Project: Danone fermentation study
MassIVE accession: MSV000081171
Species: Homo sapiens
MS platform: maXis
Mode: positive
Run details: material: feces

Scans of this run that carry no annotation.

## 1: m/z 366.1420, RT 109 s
139.0225 6
143.0768 6
167.0731 7
181.0542 7
245.0514 10
253.1590 8
254.0601 8
277.0964 8
321.1242 45
366.1404 100

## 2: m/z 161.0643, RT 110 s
83.0740 6
126.0416 8
127.0464 7
137.0578 5
139.0490 6
141.9645 8
142.0556 6
143.0618 5
149.9844 11
161.0649 100

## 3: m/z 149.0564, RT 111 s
79.0021 1
85.9631 2
95.0488 1
105.0333 24
106.0375 2
108.0513 2
122.0182 2
138.0618 2
146.0461 3
149.0598 100

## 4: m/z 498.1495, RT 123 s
133.0476 9
185.0809 100
186.0841 9
197.0811 9
209.0832 20
227.0897 12
281.0988 12
317.1215 10
347.1322 11
498.1507 46

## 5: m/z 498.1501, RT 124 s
133.0501 7
153.0558 14
154.0647 8
185.0805 100
186.0849 15
209.0824 15
227.0938 14
281.1027 10
317.1220 15
498.1515 59

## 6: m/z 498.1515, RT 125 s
133.0461 12
153.0558 24
185.0804 100
186.0865 17
209.0804 17
227.0919 17
228.0920 12
281.1023 15
317.1232 15
498.1515 40

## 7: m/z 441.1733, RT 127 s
162.9657 11
168.0733 10
204.0231 9
225.1195 11
233.0755 20
261.1176 10
273.9850 12
282.0307 10
326.7931 9
441.1755 100

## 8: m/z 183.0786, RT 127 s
113.9634 19
127.0388 11
131.9748 33
139.0504 9
149.0414 8
153.0656 9
159.9684 54
162.0123 11
177.9756 9
183.0801 100

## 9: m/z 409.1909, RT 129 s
114.0559 27
125.0935 24
184.1371 23
200.9575 25
245.0498 23
270.0861 37
298.0560 32
338.1753 23
391.1957 100
407.1468 37

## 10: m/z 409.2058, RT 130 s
149.0601 12
183.1459 6
246.9845 6
269.9687 6
281.0961 6
299.0822 6
300.0865 9
370.1166 7
391.2007 25
409.2023 100

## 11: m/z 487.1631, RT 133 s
120.0203 2
197.0194 2
209.0435 5
209.0800 48
210.0859 6
301.0727 100
302.0752 16
303.0752 4
337.1544 3
484.2152 2

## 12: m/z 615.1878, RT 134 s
301.0727 13
337.1038 100
338.1071 20
339.1158 5
395.0392 1
409.1659 1
410.1346 1
473.1160 1
594.5792 1
611.7838 1

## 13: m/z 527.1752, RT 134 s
220.0751 5
233.0828 6
265.1053 5
265.1492 5
283.1111 6
283.1635 6
329.0858 15
337.0981 9
383.1277 5
527.1725 100

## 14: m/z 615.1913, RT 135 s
294.9225 6
298.1246 5
298.1718 5
301.0739 16
303.0645 5
337.1034 100
338.1102 25
339.1121 7
483.1383 5
545.0336 5

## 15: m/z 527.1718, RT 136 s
201.9687 9
207.1105 10
239.0838 9
283.0237 11
300.0747 10
337.3005 10
399.0223 14
465.1978 10
525.1508 13
527.1697 100

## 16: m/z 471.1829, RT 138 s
183.0664 5
201.0345 7
203.0500 5
209.0824 4
215.0223 4
234.0852 24
259.0780 4
376.2793 5
387.1621 4
471.1820 100

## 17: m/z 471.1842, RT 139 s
167.0705 10
197.0182 11
215.0238 9
269.1488 9
279.0964 10
332.9568 11
339.0934 15
389.1039 17
469.2024 19
471.1814 100

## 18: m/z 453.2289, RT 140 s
162.0020 5
213.1136 5
251.0850 6
273.0636 7
299.7473 5
303.1478 6
349.0746 6
420.0755 5
435.2118 16
453.2296 100

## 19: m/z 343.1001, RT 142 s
105.0322 28
145.0492 6
159.9988 5
163.0761 100
164.0784 11
177.1351 4
217.1591 6
300.0464 5
341.1946 4
341.2647 5

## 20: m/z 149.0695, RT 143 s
77.0045 9
77.9327 11
95.0471 15
95.0857 10
105.0329 100
106.0293 14
107.0440 6
132.0020 10
147.0478 11

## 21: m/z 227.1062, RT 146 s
105.0326 17
111.0696 8
148.0547 9
171.0580 9
180.0068 10
205.0911 20
207.0602 14
209.1521 12
211.1030 9
227.1035 100

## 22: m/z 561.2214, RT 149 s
167.0690 5
213.0437 10
231.0544 34
249.0644 34
250.0669 5
337.1018 6
385.1637 6
387.1318 100
388.1364 21
405.1399 6

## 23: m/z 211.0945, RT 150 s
93.0368 11
95.0401 11
99.0418 15
105.0316 46
138.9860 15
145.0095 12
149.0596 72
193.0990 13
193.1260 22
211.0960 100

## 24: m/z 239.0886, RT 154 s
175.9846 6
189.0791 5
190.0846 6
196.1151 6
197.0135 5
217.0754 9
221.0940 8
229.1076 6
235.0825 11
239.0875 100

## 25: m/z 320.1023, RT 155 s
159.0804 28
167.0715 42
192.9856 16
219.1153 17
228.0665 23
247.0531 17
249.1084 52
250.1087 22
282.0777 17
320.1021 100

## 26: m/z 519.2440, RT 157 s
217.0716 9
219.0594 9
313.1041 12
329.0642 9
419.9547 11
425.1198 10
484.0182 9
493.1046 9
517.2097 9
519.2451 100

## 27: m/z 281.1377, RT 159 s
83.0466 14
85.0982 13
97.0640 13
102.0661 12
115.9630 11
181.0955 14
222.1093 12
265.1440 17
279.2790 12
281.1351 100

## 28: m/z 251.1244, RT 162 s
84.0800 5
160.0846 9
162.0550 5
162.0992 8
179.0695 5
180.0898 5
186.0874 6
189.0508 5
247.0830 6
251.1236 100

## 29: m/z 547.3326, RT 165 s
89.0586 47
133.0874 47
134.0844 9
177.1146 21
221.1381 11
233.0783 24
321.1278 10
337.1048 100
338.1076 29
547.3276 56

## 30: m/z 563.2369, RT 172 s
227.0567 24
245.0701 51
263.0795 47
264.0847 9
267.1534 13
301.0972 29
319.1063 100
320.1081 12
337.1174 9
563.2374 89

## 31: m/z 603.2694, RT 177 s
209.0491 5
227.0593 13
245.0700 39
263.0802 52
264.0833 6
281.0900 4
415.1643 100
416.1686 21
417.1695 5
433.1731 7

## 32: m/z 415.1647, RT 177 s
171.0339 5
189.0417 7
209.0498 5
227.0593 31
245.0697 63
246.0763 7
263.0798 100
264.0833 12
281.0898 9
415.1646 99

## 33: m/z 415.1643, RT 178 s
165.0228 5
189.0430 5
209.0521 5
227.0596 19
245.0704 41
263.0791 57
264.0809 8
281.0900 9
288.1267 4
415.1630 100

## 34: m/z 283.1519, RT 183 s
83.0500 11
101.0592 6
119.9576 6
133.0639 11
144.9436 6
181.0639 9
187.1117 10
222.9374 6
281.0879 6
283.1504 100

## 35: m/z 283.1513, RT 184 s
110.0699 6
121.0632 7
145.0654 6
147.0775 9
187.0126 8
188.9822 7
197.1201 6
217.0760 9
249.0484 6
283.1517 100

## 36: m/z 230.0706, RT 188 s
105.0333 43
106.0359 4
149.0594 16
150.0640 10
163.0271 8
179.0025 9
181.0384 8
197.0126 19
215.0227 40
230.0706 100

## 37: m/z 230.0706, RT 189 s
105.0329 87
149.0600 33
160.9918 9
163.0228 8
179.0021 12
181.0393 12
197.0130 31
207.0515 7
215.0224 49
230.0708 100

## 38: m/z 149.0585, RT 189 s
105.0332 23
106.0380 1
129.0412 1
149.0597 100

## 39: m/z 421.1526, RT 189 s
149.0576 12
211.0624 21
211.0964 17
229.0734 40
239.0736 10
247.0862 100
248.0783 10
353.1229 9
419.2081 11
421.1522 67

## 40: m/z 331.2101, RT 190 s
105.0310 9
149.0601 89
150.0640 10
180.0723 3
186.0992 3
225.0728 2
302.1483 2
329.1286 6
329.1917 3
331.2090 100

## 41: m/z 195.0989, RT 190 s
89.0622 6
100.0418 10
123.9837 7
125.0359 7
131.0004 8
135.0427 12
153.0488 11
154.9459 7
187.0250 6
195.1002 100

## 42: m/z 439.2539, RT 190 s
89.0586 27
107.0704 15
133.0854 25
166.0895 17
177.1079 27
188.1038 17
210.1170 16
221.1343 20
233.0788 100
437.2413 28

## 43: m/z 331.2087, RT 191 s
105.0342 9
137.0897 3
149.0597 100
150.0650 15
210.0930 3
257.1298 4
295.1491 3
329.0944 3
329.1978 13
331.2119 70

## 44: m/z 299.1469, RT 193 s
129.0582 9
179.0000 10
181.0418 15
196.0287 10
223.1352 13
241.1534 11
247.0884 15
252.0932 15
283.1497 11
299.1472 100

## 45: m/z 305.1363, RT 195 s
149.1434 11
171.0291 11
195.1377 13
225.1036 15
240.1762 11
246.0902 12
281.0736 11
282.9763 14
303.1213 22
305.1388 100

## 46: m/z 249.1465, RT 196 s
105.0322 6
121.0657 6
181.0154 6
181.0822 8
189.0919 7
203.0639 7
215.0161 6
230.0340 6
230.1949 8
249.1460 100

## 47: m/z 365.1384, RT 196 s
149.0560 2
209.0738 2
243.0990 2
251.1276 3
293.1397 2
321.0191 2
345.1617 2
349.2015 3
363.1428 2
365.1360 100

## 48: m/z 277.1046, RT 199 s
139.0031 2
139.1073 3
141.1243 2
151.1444 2
161.0148 2
180.0524 2
184.0694 3
232.1972 2
243.1589 2
277.1046 100

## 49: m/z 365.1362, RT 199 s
107.0885 2
225.0593 2
251.1253 2
307.1550 2
309.1656 2
345.1864 2
363.1497 3
363.1788 2
363.2187 4
365.1353 100

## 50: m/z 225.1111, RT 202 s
107.0502 12
123.0817 19
131.0857 12
135.1272 12
141.9436 10
153.0903 12
165.1303 13
191.1435 13
214.1004 11
225.1104 100

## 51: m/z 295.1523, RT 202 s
99.0466 14
105.0315 22
119.0849 21
154.9660 13
209.0491 14
214.1085 14
237.0979 24
273.0658 14
277.1835 26
295.1506 100

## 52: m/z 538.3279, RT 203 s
89.0563 20
133.0861 77
155.1008 18
177.1151 38
221.1387 28
259.0895 18
277.0981 17
337.1064 100
507.5000 17
538.3242 16

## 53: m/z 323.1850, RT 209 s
113.0627 6
153.1277 7
154.0656 5
193.0800 7
215.0565 6
264.0849 5
281.0644 5
306.2119 9
321.1724 13
323.1829 100

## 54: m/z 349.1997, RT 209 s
105.0736 11
113.0635 12
129.0399 12
149.0583 11
163.0358 11
193.1251 13
211.1344 14
267.0470 13
313.1679 12
349.1979 100

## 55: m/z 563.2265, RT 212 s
249.1103 18
249.1415 5
250.1095 4
251.1249 4
283.0989 3
335.1797 6
337.1030 100
338.1086 28
339.1206 5
365.1459 3

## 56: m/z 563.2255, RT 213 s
107.0515 10
181.0486 12
197.0103 13
249.1081 37
249.1452 17
317.1128 11
337.1028 100
338.1072 33
339.1133 14
402.1802 10

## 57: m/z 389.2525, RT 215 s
137.0470 4
149.0245 5
185.0915 5
227.1206 4
267.0526 4
289.1299 4
333.1655 4
387.1702 4
387.2444 7
389.2492 100

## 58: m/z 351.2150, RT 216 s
195.0986 3
251.1289 2
263.0966 5
289.1818 3
333.1727 3
333.2048 4
338.1319 3
349.1566 5
349.1993 12
351.2135 100

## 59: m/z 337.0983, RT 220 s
243.0747 5
335.1823 100

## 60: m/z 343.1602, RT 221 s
105.0333 25
163.0492 6
163.0749 100
164.0804 16
193.1641 4
266.0936 5
309.2032 10
311.2101 4
325.1268 5
327.2141 5

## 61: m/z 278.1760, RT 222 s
86.0965 19
122.0608 9
135.0870 12
149.0569 9
168.1430 10
217.1980 9
224.9834 11
240.0688 11
251.0846 11
278.1725 100

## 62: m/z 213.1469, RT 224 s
83.8737 9
106.0393 6
143.9967 10
149.0618 7
150.0612 7
158.0500 11
188.9129 9
194.1192 7
197.0694 7
213.1484 100

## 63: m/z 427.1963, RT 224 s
160.1240 10
163.0743 14
209.0896 9
253.0725 10
285.0728 11
335.1475 9
395.2503 10
425.2132 40
425.2488 20
427.1958 100

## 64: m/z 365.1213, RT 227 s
173.9653 33
183.1062 27
219.0467 26
221.0867 26
221.1204 33
243.1002 42
330.9214 26
347.1494 27
363.1829 100
363.2096 52

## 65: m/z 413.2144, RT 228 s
107.0829 7
137.0583 9
149.0583 11
151.0652 5
190.0991 5
350.1507 5
385.1888 8
396.2142 6
411.2055 17
413.2144 100

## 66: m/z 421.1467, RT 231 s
171.0902 8
263.9198 9
275.0171 8
335.1827 12
353.1121 11
361.7998 9
391.1237 9
419.2095 14
419.2408 39
421.1425 100

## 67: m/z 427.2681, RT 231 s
143.1051 12
228.1797 13
267.2075 13
363.9447 12
374.1269 14
393.1838 11
424.7115 12
425.1880 18
425.2141 34
427.2673 100

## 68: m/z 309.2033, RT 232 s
147.1161 20
165.0921 17
273.1506 14
273.1842 14
291.1676 17
291.1956 37
293.1698 16
307.0948 15
307.1879 41
309.2023 100

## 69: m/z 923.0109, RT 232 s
247.9331 16
250.9134 10
321.9291 17
453.9467 12
565.9593 21
677.9765 42
678.9781 12
789.9896 55
790.9911 11
923.0119 100

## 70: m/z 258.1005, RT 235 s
105.0338 73
127.0622 12
131.0860 18
143.9864 13
153.9084 15
163.0770 45
164.0790 55
184.9906 17
238.1080 15
258.1027 100

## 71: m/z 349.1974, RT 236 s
105.0298 8
228.9086 4
257.2210 8
260.2089 6
263.1021 4
320.1115 4
329.1858 5
330.1979 4
333.1627 4
349.1980 100

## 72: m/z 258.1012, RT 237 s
105.0346 13
163.0749 31
164.0784 48
166.0570 14
179.0025 24
197.0090 24
197.0840 19
206.0876 27
215.0223 71
258.1008 100

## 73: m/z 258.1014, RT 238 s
105.0325 25
163.0748 23
164.0788 37
179.0013 11
197.0126 38
206.0886 33
209.0666 12
215.0229 70
240.1350 11
258.1016 100

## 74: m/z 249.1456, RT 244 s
149.0158 9
160.9867 11
180.9853 13
187.0839 12
202.1072 8
215.0193 11
216.0646 10
218.0316 8
236.0979 11
249.1433 100

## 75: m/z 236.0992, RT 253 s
83.0865 36
97.1003 16
125.0961 22
126.0974 14
171.1142 12
189.1159 13
214.0905 17
227.0564 15
232.1156 17
236.1001 100

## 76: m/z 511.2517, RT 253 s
113.0595 7
173.0983 8
173.1306 6
179.0106 8
263.0751 6
313.1588 7
435.0432 8
467.0356 10
509.2385 10
511.2504 100

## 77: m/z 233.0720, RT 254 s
105.0339 100
112.9888 71
157.1076 79
158.0732 79
162.0639 71
194.0515 76
209.0674 100
209.9741 74
211.1085 74
220.0897 97

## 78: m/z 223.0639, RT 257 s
149.0628 8
170.0769 7
187.8339 7
191.9897 7
197.0115 8
204.1380 7
209.0128 29
215.0169 10
219.0787 7
223.0625 100

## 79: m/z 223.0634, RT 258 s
119.0868 11
125.0586 10
159.0318 10
171.0826 11
190.9998 15
202.1059 10
205.0750 12
209.0090 50
210.0498 13
223.0602 100

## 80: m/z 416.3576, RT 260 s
149.0584 16
157.0834 7
273.2215 21
283.1304 7
295.2241 7
345.0071 9
363.2247 9
400.1931 9
400.2463 7
416.3550 100

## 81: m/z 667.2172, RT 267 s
337.1026 46
338.1085 12
351.2057 2
353.0993 100
353.2261 2
354.1013 15
355.0998 4
368.0091 1
371.1758 3
459.1915 1

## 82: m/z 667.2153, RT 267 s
335.1865 2
337.0539 4
337.1056 46
337.1984 2
338.1078 11
339.1149 2
353.1000 100
354.1021 11
355.1051 2
665.3638 2

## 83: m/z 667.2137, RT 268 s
337.0306 5
337.1049 85
338.1026 10
353.0258 5
353.0990 100
353.2326 7
354.0444 6
354.1039 26
355.1082 6
665.4287 7

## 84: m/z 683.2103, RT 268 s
215.0286 15
321.0114 15
337.1053 46
338.1110 57
353.1005 100
354.0970 23
365.1371 98
366.1352 56
663.3278 15
681.3270 18

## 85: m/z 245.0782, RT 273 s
81.0672 14
135.0816 13
149.0963 7
189.1112 8
193.1274 8
226.0274 10
226.0993 8
235.0297 8
238.1426 7
245.0776 100

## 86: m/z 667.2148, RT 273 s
154.9431 6
176.0823 5
318.7697 4
335.1783 11
335.2141 5
337.1073 100
338.1076 21
353.0999 100
353.2280 8
354.1042 12

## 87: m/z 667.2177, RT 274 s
169.0971 11
229.0770 13
323.1805 17
337.1054 73
338.1063 29
353.0994 100
353.1943 36
354.1040 47
365.1342 15
549.2293 17

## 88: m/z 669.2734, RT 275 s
169.0964 18
337.1045 22
338.1071 12
353.0913 14
353.2063 13
354.1993 15
429.1878 14
514.2465 10
609.2526 41
669.2779 100

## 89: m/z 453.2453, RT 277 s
99.0821 8
107.0908 6
233.0791 6
233.1180 7
242.9918 5
383.1302 6
435.2882 7
451.0348 8
451.2634 22
453.2454 100

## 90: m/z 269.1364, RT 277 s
164.9980 89
165.0900 86
180.8703 81
192.0570 73
197.1367 78
215.0224 97
218.0669 84
224.1983 89
235.0327 81
250.1046 100

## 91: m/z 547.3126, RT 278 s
233.0765 20
234.0819 11
337.1051 100
338.1030 16
359.2005 11
369.2286 14
390.1926 10
529.3021 13
529.3376 10
545.3306 11

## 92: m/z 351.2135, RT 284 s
83.0464 6
262.1195 8
281.0948 8
282.1149 6
292.1175 6
298.1039 6
334.2047 8
347.0700 8
349.1963 11
351.2145 100

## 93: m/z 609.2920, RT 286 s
209.0736 17
233.0692 15
267.1561 15
295.1861 23
337.1068 40
365.1317 29
421.1917 17
607.3077 19
607.3445 18
609.2854 100

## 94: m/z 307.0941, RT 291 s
91.0540 7
135.1191 9
196.1185 8
208.0473 8
218.8591 8
228.1029 7
245.1073 7
247.1412 7
305.1560 8
307.0982 100

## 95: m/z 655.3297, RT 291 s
290.7607 7
336.2109 7
337.1062 100
338.0259 7
338.1106 92
339.1090 13
339.2158 11
455.2465 8
653.2768 7
655.3338 38

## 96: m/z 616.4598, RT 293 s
117.0921 100
231.9952 53
273.0857 42
331.9563 38
337.0665 39
337.1032 65
361.9307 39
613.3002 68
614.3857 60
616.4599 63

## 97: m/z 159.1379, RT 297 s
81.0684 15
89.0584 13
97.0639 8
97.9641 10
98.1064 9
106.9872 10
116.0029 17
131.9758 13
135.9395 10
159.1371 100

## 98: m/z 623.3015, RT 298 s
211.0925 8
227.1289 6
307.1834 11
337.1007 20
365.1390 6
436.2038 8
437.2011 8
539.9983 9
621.4139 51
623.3055 100

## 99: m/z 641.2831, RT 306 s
227.0611 30
263.0862 18
277.0234 13
337.1023 16
338.1014 14
453.1825 27
454.2587 14
639.3192 18
639.3510 20
641.2926 100

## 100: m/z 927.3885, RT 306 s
247.1473 5
527.3832 5
678.9823 5
747.3322 11
790.9975 6
867.3657 18
868.3738 7
923.0134 100
924.0106 42
927.3862 76

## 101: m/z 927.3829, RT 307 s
245.9298 5
247.9370 7
391.0962 5
808.2944 5
867.3721 16
869.3613 5
923.0162 100
924.0175 46
925.0267 5
927.3818 45

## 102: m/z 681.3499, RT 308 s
337.1037 43
337.2339 4
338.1052 11
365.1358 100
365.2349 5
366.1408 18
367.1332 8
679.3444 6
679.4570 11
681.3478 20

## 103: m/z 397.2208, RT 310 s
149.0585 6
251.1299 5
256.1561 5
282.1822 5
371.2403 6
374.1933 5
379.2485 5
393.9911 5
395.2816 5
397.2216 100

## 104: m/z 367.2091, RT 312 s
209.1543 2
243.1152 3
308.2232 2
333.2343 2
349.2419 2
365.0864 4
365.1366 100
365.1987 2
365.2353 6
367.2136 34

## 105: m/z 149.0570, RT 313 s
95.0157 2
105.0349 20
105.0753 2
108.0206 1
133.0498 1
144.9840 1
149.0588 100

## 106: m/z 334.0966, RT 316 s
105.0332 12
149.0597 100
150.0633 14
179.0028 2
197.0125 3
215.0231 6
285.0645 1
334.0971 33

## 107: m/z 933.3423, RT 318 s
337.1047 4
371.0815 7
389.0944 4
451.0389 7
469.0472 22
619.2254 100
620.2303 34
621.2272 8
637.2358 10
933.3469 4

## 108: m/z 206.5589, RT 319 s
95.0515 11
105.0333 100
106.0345 5
124.0884 13
160.9917 11
165.1134 5
166.0999 11
195.0504 31
197.0136 10
204.0573 22

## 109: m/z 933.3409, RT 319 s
371.0824 8
389.0917 10
451.0440 6
469.0475 26
619.2272 100
620.2291 36
621.2372 8
637.2343 16
638.2375 6
933.3466 7

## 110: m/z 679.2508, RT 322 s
337.1048 53
338.1053 11
365.0852 2
365.1363 100
365.2229 2
366.1412 20
367.1475 1
429.6787 2
677.3882 2
677.4546 2

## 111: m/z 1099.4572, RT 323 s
271.1575 5
337.1039 5
417.2318 5
560.2681 6
783.7480 6
792.1703 6
919.4089 5
980.3976 7
1039.4381 7
1099.4565 100

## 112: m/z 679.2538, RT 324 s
149.0560 2
163.0730 2
337.1046 64
338.1062 12
339.1090 2
365.1348 100
366.1412 20
367.1453 8
411.2337 4
677.4337 3

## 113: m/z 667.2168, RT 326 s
233.0778 5
234.0833 2
337.1050 100
337.2365 11
338.1081 18
338.2357 3
339.1108 3
353.1009 10
354.1087 2
664.3369 2

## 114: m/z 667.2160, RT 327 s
337.1053 100
337.2347 18
338.1084 18
338.2368 5
339.2501 14
353.1021 13
355.2162 5
371.2123 4
373.2263 10
391.2391 4

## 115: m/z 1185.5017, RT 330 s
169.0923 6
211.1549 8
249.1325 6
293.2215 8
604.1458 10
946.4380 7
1066.4546 6
1125.4846 13
1183.5530 7
1185.4940 100

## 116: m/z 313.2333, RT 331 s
95.0853 8
105.0335 8
121.1045 4
141.1263 12
149.0594 100
150.0646 7
175.0965 4
279.2314 14
297.2384 4
313.2315 9

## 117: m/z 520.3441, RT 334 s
104.1056 20
124.9996 10
163.0761 11
184.0725 79
250.9121 13
341.1778 10
488.3738 10
498.5013 11
507.5066 20
520.3406 100

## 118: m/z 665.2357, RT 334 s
159.1044 5
307.0765 4
335.2193 6
337.1044 61
338.1074 27
351.1209 100
352.1262 30
353.0954 5
605.1240 5
663.3730 7
